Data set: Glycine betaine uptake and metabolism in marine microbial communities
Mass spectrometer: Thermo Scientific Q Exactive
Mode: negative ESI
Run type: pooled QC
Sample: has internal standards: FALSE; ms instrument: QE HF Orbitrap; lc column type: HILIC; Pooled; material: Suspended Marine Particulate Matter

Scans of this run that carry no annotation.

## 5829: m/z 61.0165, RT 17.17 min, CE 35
DOMINANT (above 30% of base peak) | 60.9918

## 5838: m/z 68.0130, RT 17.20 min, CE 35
DOMINANT (above 30% of base peak) | 50.0024	68.0130
MINOR (below 10%) | 54.0266	56.4806	65.7728	65.9973

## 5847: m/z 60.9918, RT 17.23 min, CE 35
DOMINANT (above 30% of base peak) | 60.9919

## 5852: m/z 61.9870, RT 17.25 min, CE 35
DOMINANT (above 30% of base peak) | 61.9871
INTERMEDIATE (10-30%) | 61.9951

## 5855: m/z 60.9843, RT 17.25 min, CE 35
DOMINANT (above 30% of base peak) | 60.9919

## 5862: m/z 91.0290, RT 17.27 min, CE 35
DOMINANT (above 30% of base peak) | 50.0024	74.9896	91.0290
MINOR (below 10%) | 58.0812	59.9660	64.0180	75.9611

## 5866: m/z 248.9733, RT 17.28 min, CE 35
DOMINANT (above 30% of base peak) | 248.9732
MINOR (below 10%) | 217.7228

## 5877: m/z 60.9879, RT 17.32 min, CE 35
DOMINANT (above 30% of base peak) | 60.9918

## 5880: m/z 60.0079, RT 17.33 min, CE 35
DOMINANT (above 30% of base peak) | 59.9840	60.0078

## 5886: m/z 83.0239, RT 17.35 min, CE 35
DOMINANT (above 30% of base peak) | 83.0239
MINOR (below 10%) | 56.0695	81.0657

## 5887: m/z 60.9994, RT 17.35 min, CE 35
DOMINANT (above 30% of base peak) | 60.9919

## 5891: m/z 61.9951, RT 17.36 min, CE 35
DOMINANT (above 30% of base peak) | 61.9871
INTERMEDIATE (10-30%) | 61.9951

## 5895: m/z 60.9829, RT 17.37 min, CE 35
DOMINANT (above 30% of base peak) | 60.9919

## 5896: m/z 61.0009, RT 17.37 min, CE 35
DOMINANT (above 30% of base peak) | 60.9919

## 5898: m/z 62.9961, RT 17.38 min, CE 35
DOMINANT (above 30% of base peak) | 62.9961
MINOR (below 10%) | 60.9919

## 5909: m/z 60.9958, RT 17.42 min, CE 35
DOMINANT (above 30% of base peak) | 60.9919
MINOR (below 10%) | 61.0169

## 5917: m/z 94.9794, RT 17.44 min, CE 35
DOMINANT (above 30% of base peak) | 76.9688	94.9794

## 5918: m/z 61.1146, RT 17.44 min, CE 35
DOMINANT (above 30% of base peak) | 60.9919

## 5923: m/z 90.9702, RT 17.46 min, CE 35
DOMINANT (above 30% of base peak) | 74.9895	90.9702
INTERMEDIATE (10-30%) | 50.0023
MINOR (below 10%) | 59.9661	63.9474	64.0054	75.9609

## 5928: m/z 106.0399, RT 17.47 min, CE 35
DOMINANT (above 30% of base peak) | 106.0399
INTERMEDIATE (10-30%) | 64.0180	65.0133
MINOR (below 10%) | 59.9952	81.8748

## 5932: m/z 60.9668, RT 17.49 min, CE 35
DOMINANT (above 30% of base peak) | 60.9919

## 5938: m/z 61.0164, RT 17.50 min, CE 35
DOMINANT (above 30% of base peak) | 60.9918

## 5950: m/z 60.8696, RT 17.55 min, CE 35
DOMINANT (above 30% of base peak) | 60.9918
MINOR (below 10%) | 61.0169

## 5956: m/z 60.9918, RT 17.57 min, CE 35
DOMINANT (above 30% of base peak) | 60.9919

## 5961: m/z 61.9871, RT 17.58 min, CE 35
DOMINANT (above 30% of base peak) | 61.9871
INTERMEDIATE (10-30%) | 61.9951

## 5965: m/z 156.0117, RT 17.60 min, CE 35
DOMINANT (above 30% of base peak) | 92.0494	156.0116
MINOR (below 10%) | 78.9721	79.9800

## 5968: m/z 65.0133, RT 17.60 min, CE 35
DOMINANT (above 30% of base peak) | 65.0133
MINOR (below 10%) | 56.3482

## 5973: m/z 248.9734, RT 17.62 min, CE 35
DOMINANT (above 30% of base peak) | 248.9732
MINOR (below 10%) | 217.7206

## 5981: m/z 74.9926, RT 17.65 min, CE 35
DOMINANT (above 30% of base peak) | 74.9926
MINOR (below 10%) | 59.9661

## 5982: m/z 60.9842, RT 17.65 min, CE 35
DOMINANT (above 30% of base peak) | 60.9919

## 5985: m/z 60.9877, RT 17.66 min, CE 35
DOMINANT (above 30% of base peak) | 60.9919

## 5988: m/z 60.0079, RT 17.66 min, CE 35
DOMINANT (above 30% of base peak) | 59.9841	60.0079

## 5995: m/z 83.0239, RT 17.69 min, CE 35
DOMINANT (above 30% of base peak) | 83.0239
MINOR (below 10%) | 53.9575	64.9412	68.0004

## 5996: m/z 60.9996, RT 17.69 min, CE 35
DOMINANT (above 30% of base peak) | 60.9919

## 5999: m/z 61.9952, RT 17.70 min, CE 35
DOMINANT (above 30% of base peak) | 61.9872
INTERMEDIATE (10-30%) | 61.9951

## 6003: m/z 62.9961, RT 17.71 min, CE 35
DOMINANT (above 30% of base peak) | 62.9961

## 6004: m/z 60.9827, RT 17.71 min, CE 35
DOMINANT (above 30% of base peak) | 60.9919
MINOR (below 10%) | 60.9669

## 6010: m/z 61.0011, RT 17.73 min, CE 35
DOMINANT (above 30% of base peak) | 60.9919

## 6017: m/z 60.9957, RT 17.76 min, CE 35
DOMINANT (above 30% of base peak) | 60.9919

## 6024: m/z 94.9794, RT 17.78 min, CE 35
DOMINANT (above 30% of base peak) | 76.9688	94.9794

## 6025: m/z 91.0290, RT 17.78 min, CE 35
DOMINANT (above 30% of base peak) | 50.0024	74.9896	91.0290
MINOR (below 10%) | 59.9661	64.0180	75.9610

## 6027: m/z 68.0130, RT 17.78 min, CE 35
DOMINANT (above 30% of base peak) | 50.0024	68.0129
MINOR (below 10%) | 55.9941	56.0781	62.3622	65.9974

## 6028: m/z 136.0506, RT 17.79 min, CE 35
DOMINANT (above 30% of base peak) | 109.9408	136.0507
INTERMEDIATE (10-30%) | 65.0129	94.9188	118.0399

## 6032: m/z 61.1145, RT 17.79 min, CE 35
DOMINANT (above 30% of base peak) | 60.9918
MINOR (below 10%) | 60.9665	61.0162

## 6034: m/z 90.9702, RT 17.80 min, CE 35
DOMINANT (above 30% of base peak) | 50.0024	74.9896	90.9702
MINOR (below 10%) | 59.9660	62.9053	64.0180

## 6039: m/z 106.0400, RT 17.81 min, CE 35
DOMINANT (above 30% of base peak) | 106.0399
INTERMEDIATE (10-30%) | 64.0180	65.0133
MINOR (below 10%) | 60.9788

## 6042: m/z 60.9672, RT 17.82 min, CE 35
DOMINANT (above 30% of base peak) | 60.9919

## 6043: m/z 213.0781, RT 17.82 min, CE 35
DOMINANT (above 30% of base peak) | 64.9690	149.1155	213.0782
INTERMEDIATE (10-30%) | 63.9612	147.0999
MINOR (below 10%) | 65.9684	92.0494	93.0527	136.0428	137.0462	141.0006	142.0042	156.0112	157.0154

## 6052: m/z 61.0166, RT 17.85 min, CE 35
DOMINANT (above 30% of base peak) | 60.9919

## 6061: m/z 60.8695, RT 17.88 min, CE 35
DOMINANT (above 30% of base peak) | 60.9919

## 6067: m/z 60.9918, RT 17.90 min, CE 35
DOMINANT (above 30% of base peak) | 60.9918

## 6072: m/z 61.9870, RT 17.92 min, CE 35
DOMINANT (above 30% of base peak) | 61.9871
INTERMEDIATE (10-30%) | 61.9950

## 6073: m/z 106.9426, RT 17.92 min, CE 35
DOMINANT (above 30% of base peak) | 65.0133
MINOR (below 10%) | 64.0054	65.9973	66.0085	103.9191	106.9424

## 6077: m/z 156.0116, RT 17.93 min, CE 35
DOMINANT (above 30% of base peak) | 92.0494	156.0116
MINOR (below 10%) | 78.9721	79.9800

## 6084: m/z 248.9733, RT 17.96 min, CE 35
DOMINANT (above 30% of base peak) | 248.9732
MINOR (below 10%) | 217.7187

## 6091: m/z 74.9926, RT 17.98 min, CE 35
DOMINANT (above 30% of base peak) | 74.9926
MINOR (below 10%) | 53.9310	59.9660

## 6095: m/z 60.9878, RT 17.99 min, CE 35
DOMINANT (above 30% of base peak) | 60.9919

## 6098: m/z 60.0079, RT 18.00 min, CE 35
DOMINANT (above 30% of base peak) | 59.9840	60.0079

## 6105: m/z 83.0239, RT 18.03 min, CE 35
DOMINANT (above 30% of base peak) | 83.0239
MINOR (below 10%) | 63.0635

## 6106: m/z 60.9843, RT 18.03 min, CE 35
DOMINANT (above 30% of base peak) | 60.9919
